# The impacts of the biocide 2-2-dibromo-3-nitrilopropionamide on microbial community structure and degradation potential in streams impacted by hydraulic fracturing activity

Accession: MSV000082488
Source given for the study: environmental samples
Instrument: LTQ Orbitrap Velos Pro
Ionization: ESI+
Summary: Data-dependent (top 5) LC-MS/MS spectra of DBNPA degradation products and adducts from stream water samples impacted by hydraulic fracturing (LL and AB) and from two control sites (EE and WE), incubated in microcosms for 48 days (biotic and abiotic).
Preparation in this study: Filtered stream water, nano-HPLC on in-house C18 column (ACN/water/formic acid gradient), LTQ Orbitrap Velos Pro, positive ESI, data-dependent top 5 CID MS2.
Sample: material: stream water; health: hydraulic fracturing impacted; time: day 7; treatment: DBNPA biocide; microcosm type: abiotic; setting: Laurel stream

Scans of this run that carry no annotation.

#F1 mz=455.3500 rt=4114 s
[209.1649,181];[210.1489,44];[210.1682,174];[211.1522,44];[226.1915,63];[227.1949,61];[336.2283,68];[337.2316,194];[418.3260,68];[436.3362,1000];[437.3395,50];[455.3495,759]

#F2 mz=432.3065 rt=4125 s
[249.1124,36];[267.1228,128];[320.9190,112];[321.9222,32];[322.9160,70];[369.1706,35];[387.0903,143];[387.1748,329];[387.1950,1000];[414.0801,283];[418.0876,159]

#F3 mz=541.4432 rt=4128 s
[201.1023,1000];[433.1201,33];[453.3428,249];[496.1213,65];[512.0243,32];[523.1132,493];[523.3857,37];[524.1173,45];[541.4482,31]

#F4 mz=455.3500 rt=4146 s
[209.1649,186];[210.1489,48];[210.1682,169];[211.1522,45];[226.1914,66];[227.1949,63];[327.2838,31];[336.2283,71];[337.2316,191];[418.3259,67];[436.3361,1000];[437.3393,66];[455.3494,756]

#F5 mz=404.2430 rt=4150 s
[147.8171,31];[338.2158,53];[339.2181,59];[340.2211,152];[341.2334,41];[341.2500,50];[370.2408,130];[371.2447,370];[372.2470,1000];[386.2368,70]

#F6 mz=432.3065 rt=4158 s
[249.1121,53];[267.1228,159];[320.9194,50];[322.9158,49];[332.1974,40];[387.0898,106];[387.1745,315];[387.1950,1000];[404.0711,33];[414.0801,253];[418.0871,397];[419.0905,59]

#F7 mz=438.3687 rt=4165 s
[202.0497,66];[331.0715,41];[339.2369,73];[354.2378,74];[376.0824,40];[393.3116,82];[394.0817,58];[394.1396,398];[394.3146,1000];[395.0663,83];[411.0977,181];[412.0760,393];[412.0977,405];[413.0850,120];[421.2703,69];[421.3176,52];[422.1136,621];[422.1713,167]

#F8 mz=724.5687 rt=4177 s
[424.9515,42];[440.4428,46];[505.1018,121];[506.1072,238];[523.1141,419];[524.1179,1000];[526.0233,43];[552.0829,40];[577.3335,45];[679.4133,97];[692.2945,50];[697.1365,114];[698.1224,150];[706.1562,59];[706.2065,49];[706.4652,44];[707.1196,141];[708.1031,85]

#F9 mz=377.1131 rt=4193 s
[321.0506,122];[331.0713,188];[349.0817,1000];[377.1131,486]

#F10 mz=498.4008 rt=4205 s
[210.1479,43];[221.2544,44];[228.8925,45];[272.1963,58];[337.2120,192];[354.2385,135];[355.2229,85];[382.2332,172];[424.7065,60];[445.2806,81];[454.2953,47];[454.3455,194];[463.2922,200];[481.1041,99];[481.3018,1000];[481.3383,307];[482.2821,58];[482.3419,90]

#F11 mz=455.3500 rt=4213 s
[209.1649,173];[210.1489,42];[210.1683,162];[211.1523,36];[226.1915,53];[227.1949,54];[336.2283,62];[337.2317,182];[418.3259,67];[436.3361,1000];[455.3497,697]

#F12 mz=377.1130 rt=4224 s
[321.0507,117];[331.0714,199];[349.0817,1000];[377.1131,508]

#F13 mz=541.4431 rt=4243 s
[201.1024,1000];[245.9157,30];[453.3438,266];[496.1234,76];[523.1137,477];[523.3840,70];[524.1205,42];[524.3458,33];[526.5882,35]

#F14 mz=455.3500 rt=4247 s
[209.1649,169];[210.1488,42];[210.1682,159];[211.1522,38];[226.1914,62];[227.1948,55];[336.2282,63];[337.2316,182];[418.3259,65];[436.3360,1000];[437.3394,39];[455.3494,733]

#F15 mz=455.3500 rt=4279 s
[209.1649,168];[210.1488,41];[210.1682,154];[211.1522,37];[226.1914,57];[227.1948,57];[336.2282,66];[337.2316,180];[418.3259,63];[436.3361,1000];[437.3393,33];[455.3495,682]

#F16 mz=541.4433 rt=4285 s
[201.1024,1000];[225.7510,32];[246.1601,36];[336.2137,58];[389.2341,39];[421.0883,31];[424.3178,36];[453.3438,832];[496.1229,70];[523.1136,513]

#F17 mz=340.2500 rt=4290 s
[210.1489,238];[227.1754,162];[228.1594,61];[276.7277,1000];[277.2293,124];[331.2540,672];[331.7556,77]

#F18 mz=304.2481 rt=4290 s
[174.0181,42];[175.0028,83];[204.0445,461];[205.0476,61];[220.0393,624];[221.0428,90];[232.0392,1000];[233.0426,205];[248.0340,359];[248.0543,46];[249.0385,40];[275.0444,73];[276.0292,861];[276.0489,430];[277.0324,104];[277.0613,41]

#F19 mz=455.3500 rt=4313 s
[209.1650,195];[210.1490,52];[210.1683,188];[211.1523,48];[226.1915,66];[227.1950,62];[327.2839,31];[336.2284,75];[337.2318,204];[418.3261,76];[436.3364,1000];[437.3394,66];[455.3496,813]

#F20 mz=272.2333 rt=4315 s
[227.1473,32];[229.0956,113];[244.2021,51];[254.1859,58];[255.1704,1000]

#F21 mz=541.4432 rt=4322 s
[201.1023,1000];[263.8870,31];[299.9853,31];[380.1616,34];[387.7419,31];[424.3195,38];[453.3422,187];[496.1238,78];[496.5289,31];[523.1137,448];[523.3843,36];[524.3974,31]

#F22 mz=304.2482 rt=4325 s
[174.0191,32];[175.0025,76];[175.0214,30];[188.0422,36];[204.0445,402];[205.0478,67];[220.0394,661];[221.0427,65];[232.0393,1000];[233.0425,222];[248.0344,311];[249.0374,69];[275.0442,39];[276.0293,801];[276.0489,405];[277.0327,128];[277.0609,75];[294.0389,34]

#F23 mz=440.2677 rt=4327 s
[120.9953,31];[193.0166,143];[202.0498,93];[211.0271,220];[265.0606,36];[377.1994,1000];[394.0811,36];[395.0656,111];[395.1243,452];[395.2101,226];[412.0708,48];[412.0946,376];[413.0766,309];[421.3172,34];[422.1138,377];[423.1170,74];[423.1742,37]

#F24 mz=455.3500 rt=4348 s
[209.1649,154];[210.1488,34];[210.1683,153];[211.1522,35];[226.1914,51];[227.1948,50];[336.2283,59];[337.2317,156];[418.3259,58];[436.3360,1000];[437.3393,50];[455.3496,609]

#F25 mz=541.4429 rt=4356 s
[147.0628,38];[169.8152,35];[201.1024,1000];[215.9580,30];[303.1722,33];[453.3443,226];[496.1177,51];[522.7294,30];[523.1133,388];[524.1051,31]

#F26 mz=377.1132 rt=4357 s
[321.0506,118];[331.0714,199];[349.0817,1000];[377.1131,379]

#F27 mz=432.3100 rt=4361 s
[249.1120,45];[267.1227,196];[281.1022,34];[369.1699,48];[387.0876,49];[387.1767,766];[387.1961,1000];[414.0804,73];[418.0869,68]

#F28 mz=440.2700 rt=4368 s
[193.0166,188];[202.0499,136];[211.0272,228];[265.0608,32];[331.0723,32];[366.0872,58];[377.1995,1000];[394.0825,79];[395.0664,110];[395.1243,282];[395.2104,55];[412.0941,794];[413.0762,113];[413.1006,30];[422.1138,756];[423.1172,53]

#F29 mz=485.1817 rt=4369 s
[210.1493,84];[227.1750,66];[244.2024,73];[336.2292,128];[337.2122,469];[354.2389,479];[355.2227,211];[358.2700,114];[431.3030,47];[435.3339,44];[440.1243,63];[449.3122,476];[450.2942,47];[453.3441,94];[467.0859,69];[467.3225,1000];[467.3615,67];[468.3068,622]

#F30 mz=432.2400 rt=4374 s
[249.1123,72];[267.1227,259];[281.1021,51];[369.1700,63];[387.0872,39];[387.1780,1000];[387.1973,562];[414.0801,31];[418.0868,37]

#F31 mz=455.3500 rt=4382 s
[209.1650,169];[210.1489,41];[210.1684,161];[211.1523,38];[226.1916,59];[227.1950,53];[336.2284,64];[337.2318,176];[418.3261,63];[436.3363,1000];[437.3397,35];[455.3497,694]

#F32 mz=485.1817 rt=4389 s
[209.1645,144];[259.2017,202];[337.2122,861];[338.2147,184];[354.2388,280];[355.2230,612];[356.2263,107];[369.2390,120];[413.1348,163];[441.1082,182];[450.3166,264];[453.3434,223];[467.3229,548];[467.3596,292];[468.3050,1000];[468.3273,575];[469.0840,157];[469.3099,521]

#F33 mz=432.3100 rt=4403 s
[249.1124,36];[267.1228,640];[369.1696,44];[387.1743,227];[387.1947,1000]

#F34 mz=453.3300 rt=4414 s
[209.1651,111];[226.1917,49];[336.2285,105];[435.3333,1000]

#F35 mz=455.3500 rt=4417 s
[209.1650,169];[210.1489,37];[210.1683,155];[211.1523,34];[226.1915,53];[227.1949,52];[336.2284,55];[337.2318,165];[418.3261,56];[436.3362,1000];[455.3497,629]

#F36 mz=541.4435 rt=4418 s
[201.1021,1000];[272.2821,38];[337.2137,33];[371.2082,31];[453.3446,260];[468.7113,34];[496.1248,56];[496.3908,86];[523.1129,408];[523.3834,48]

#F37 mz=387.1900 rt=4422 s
[331.1304,1000];[337.2121,181];[355.2227,162];[369.2383,562]

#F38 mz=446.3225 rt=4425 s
[147.0005,38];[195.1953,36];[242.0726,44];[247.8233,40];[264.2068,40];[281.1005,73];[283.1095,37];[283.3284,38];[294.9092,37];[331.1216,63];[353.1920,41];[365.2631,39];[383.2429,205];[392.7307,39];[401.1723,1000];[401.2170,251];[429.0699,91];[429.8239,38]

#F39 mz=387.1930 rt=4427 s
[331.1292,63];[332.1339,195];[337.2126,106];[338.2159,148];[355.2224,141];[356.2263,233];[369.2383,575];[370.2420,1000]

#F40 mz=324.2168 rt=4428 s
[93.9068,36];[121.8356,34];[143.8121,36];[278.0449,449];[279.0464,82];[279.1595,163];[279.1802,82];[281.0449,42];[283.7057,37];[296.0557,199];[301.0857,143];[306.0276,72];[306.0489,48];[306.0759,487];[306.2264,90];[307.0794,194];[307.2016,1000];[311.0814,176]

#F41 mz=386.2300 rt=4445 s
[202.0499,45];[245.0590,44];[255.1702,36];[323.2593,32];[341.1813,47];[341.2172,204];[350.0659,88];[354.2380,34];[368.0766,1000];[368.2184,86];[368.2542,103];[368.3871,41];[369.0792,71];[369.2365,62];[372.0755,48]

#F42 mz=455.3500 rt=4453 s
[209.1651,164];[210.1490,39];[210.1685,164];[211.1524,35];[226.1917,54];[227.1951,49];[336.2287,59];[337.2320,168];[418.3264,62];[436.3365,1000];[455.3500,664]

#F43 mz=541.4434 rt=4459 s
[143.0328,32];[171.7942,31];[201.1022,1000];[254.2783,35];[263.8257,33];[308.2869,33];[314.2809,32];[326.8802,36];[358.3735,34];[385.9783,34];[453.3427,202];[489.9839,32];[496.1214,98];[498.1308,148];[523.1131,448];[523.3860,44];[524.1229,54];[537.1827,35]

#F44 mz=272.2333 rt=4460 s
[74.9852,35];[108.0456,50];[114.0310,35];[128.1062,36];[182.9596,39];[183.8558,48];[223.1938,36];[225.8364,46];[227.0600,66];[227.1365,39];[227.1765,46];[229.0957,780];[244.2000,43];[254.1854,75];[254.2112,39];[255.1704,1000];[257.0797,54];[261.9513,35]

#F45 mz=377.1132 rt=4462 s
[321.0507,121];[331.0714,191];[349.0818,1000];[377.1132,373]

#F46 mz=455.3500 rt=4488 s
[209.1649,173];[210.1489,38];[210.1683,159];[211.1523,37];[226.1915,57];[227.1949,55];[336.2282,62];[337.2317,170];[418.3260,61];[436.3361,1000];[437.3393,38];[455.3497,686]

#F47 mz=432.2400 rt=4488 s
[267.1225,1000];[369.1695,63];[387.1775,438];[387.1969,287]

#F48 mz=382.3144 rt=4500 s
[103.0754,1000];[175.1330,297];[242.1753,31];[243.0639,196];[337.2588,74];[350.0661,84];[364.0820,60]

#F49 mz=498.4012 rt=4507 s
[148.8743,38];[205.8546,34];[221.7900,33];[247.9128,35];[270.9954,34];[281.8354,37];[336.2162,40];[337.2100,32];[371.3113,35];[385.0198,34];[390.7422,35];[445.8406,35];[453.3454,1000];[457.7561,36];[480.1207,261];[481.0969,43];[481.1277,81];[481.3401,57]

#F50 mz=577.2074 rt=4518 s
[147.0557,77];[188.0448,83];[219.9834,76];[243.9410,75];[282.1407,78];[289.8719,73];[359.9532,88];[377.1130,295];[496.0967,82];[501.1851,93];[527.3573,85];[532.0822,160];[532.1511,1000];[533.0427,136];[559.1712,111];[560.0963,94];[572.6832,89];[577.2045,86]

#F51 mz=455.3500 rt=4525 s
[209.1648,168];[210.1488,45];[210.1682,160];[211.1521,38];[226.1913,57];[227.1947,55];[336.2282,64];[337.2315,178];[418.3258,66];[436.3359,1000];[437.3391,34];[455.3494,703]

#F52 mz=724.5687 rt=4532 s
[226.1041,49];[305.3004,49];[413.4643,50];[441.9027,55];[446.0788,49];[464.4140,52];[499.0565,55];[503.7038,50];[505.1022,179];[506.1061,252];[523.1138,555];[524.1174,1000];[533.4419,49];[561.5330,53];[586.2656,50];[642.0778,53];[679.4117,194];[706.2048,101]

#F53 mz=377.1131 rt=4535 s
[321.0507,124];[331.0714,205];[349.0818,1000];[377.1131,559]

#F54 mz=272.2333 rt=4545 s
[93.0572,46];[215.0689,134];[227.0590,55];[229.0957,1000];[244.2019,48];[255.1704,675];[257.0797,144]

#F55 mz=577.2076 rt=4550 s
[151.1846,110];[161.0051,107];[183.8242,115];[191.1055,100];[243.9488,131];[295.1995,93];[333.1980,99];[333.9177,104];[336.2101,143];[337.7792,108];[377.1128,130];[381.3018,109];[411.8188,118];[416.7935,106];[441.8745,105];[532.1512,1000];[533.0432,220];[548.0114,100]

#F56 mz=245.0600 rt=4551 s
[155.9990,35];[171.0225,526];[189.0330,767];[199.0286,409];[199.0538,801];[199.9617,44];[209.1648,137];[217.0643,93];[227.0600,1000];[227.1754,89]

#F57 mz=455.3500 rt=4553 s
[209.1658,175];[210.1498,42];[210.1692,166];[211.1531,37];[226.1925,57];[227.1959,55];[336.2298,66];[337.2332,187];[418.3279,69];[436.3380,1000];[437.3412,39];[455.3515,726]

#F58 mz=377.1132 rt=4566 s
[321.0505,120];[331.0712,194];[349.0816,1000];[377.1130,399]

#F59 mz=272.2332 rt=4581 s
[215.0690,118];[229.0957,1000];[244.2016,47];[254.1859,35];[255.1704,513];[257.0793,117]

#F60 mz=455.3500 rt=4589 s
[209.1648,164];[210.1487,36];[210.1682,154];[211.1521,36];[226.1913,51];[227.1947,50];[336.2281,59];[337.2314,160];[418.3256,57];[436.3358,1000];[437.3391,47];[455.3493,640]

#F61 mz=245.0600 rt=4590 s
[155.9991,33];[171.0225,502];[189.0331,776];[199.0287,395];[199.0539,837];[199.9618,37];[209.1648,110];[217.0645,89];[227.0600,1000];[227.1753,48]

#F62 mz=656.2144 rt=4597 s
[184.0897,57];[266.0508,59];[321.6664,60];[353.1881,111];[386.2940,57];[415.2527,68];[479.4282,62];[501.8478,57];[505.2002,58];[540.5289,61];[555.1303,247];[568.1685,122];[593.3210,63];[596.5235,155];[599.2535,168];[600.2568,260];[611.1581,1000];[611.3311,78]

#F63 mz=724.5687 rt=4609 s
[252.9401,61];[272.1292,65];[321.2248,61];[325.3825,67];[359.0193,61];[423.4543,62];[432.5001,65];[451.4510,64];[453.3387,67];[470.2329,63];[481.4772,67];[506.1061,266];[523.1132,417];[524.1171,1000];[616.1789,71];[642.4960,164];[679.4109,306];[709.0479,84]

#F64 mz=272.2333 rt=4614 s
[215.0688,86];[227.0728,85];[229.0958,1000];[245.0833,45];[254.1866,35];[255.1705,365];[257.0795,133]

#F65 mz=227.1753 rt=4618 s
[86.8910,31];[198.0655,62];[210.1683,1000];[216.0764,48]

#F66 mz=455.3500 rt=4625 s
[209.1651,159];[210.1491,39];[210.1685,151];[211.1525,33];[226.1917,53];[227.1951,47];[336.2286,56];[337.2321,169];[418.3265,61];[436.3366,1000];[455.3501,604]

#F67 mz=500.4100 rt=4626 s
[247.8179,51];[299.0538,54];[319.9689,51];[337.2113,70];[369.2332,62];[377.1147,125];[402.0056,64];[407.8748,52];[419.3167,76];[437.2901,104];[437.3634,73];[440.3733,1000];[441.3147,54];[455.0869,133];[455.2424,55];[455.3521,65];[466.7683,49];[485.1942,48]

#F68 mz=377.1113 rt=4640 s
[321.0507,123];[331.0714,204];[349.0818,1000];[377.1132,481]

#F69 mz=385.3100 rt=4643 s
[245.0593,1000];[339.1850,57];[353.2073,31];[367.0925,102];[367.3362,39];[368.0768,119]

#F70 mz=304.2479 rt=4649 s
[175.0029,49];[204.0444,446];[212.2373,47];[220.0393,548];[221.0425,118];[232.0392,1000];[233.0429,369];[248.0342,317];[248.0540,94];[249.0375,89];[259.1278,44];[269.0706,39];[275.0441,58];[276.0292,816];[276.0487,650];[277.0331,139];[277.0514,69];[277.0614,67]

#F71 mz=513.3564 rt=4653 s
[141.0355,49];[151.8585,47];[212.8254,48];[293.0168,51];[312.7117,54];[327.2030,59];[337.2126,121];[364.0603,51];[382.2338,78];[424.3807,51];[467.3604,124];[468.0942,68];[468.3008,1000];[468.3634,262];[495.0830,149];[495.2881,50];[495.3561,84];[497.1148,101]

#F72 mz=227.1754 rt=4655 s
[100.1121,34];[198.0663,102];[210.1683,1000];[216.0767,101]

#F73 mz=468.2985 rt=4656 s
[210.1486,106];[283.1751,67];[336.2280,77];[337.2121,280];[338.2159,136];[354.2387,111];[355.0802,133];[355.2400,121];[356.0822,51];[369.2389,57];[423.3312,1000];[436.3181,63];[440.1240,600];[449.3128,144];[449.3483,240];[450.0715,93];[450.3154,668];[450.3528,116]

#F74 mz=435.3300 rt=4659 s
[209.1659,287];[210.1499,184];[226.1925,463];[228.1605,57];[309.2552,36];[335.2459,78];[336.2297,1000];[417.3244,369];[435.3350,437]
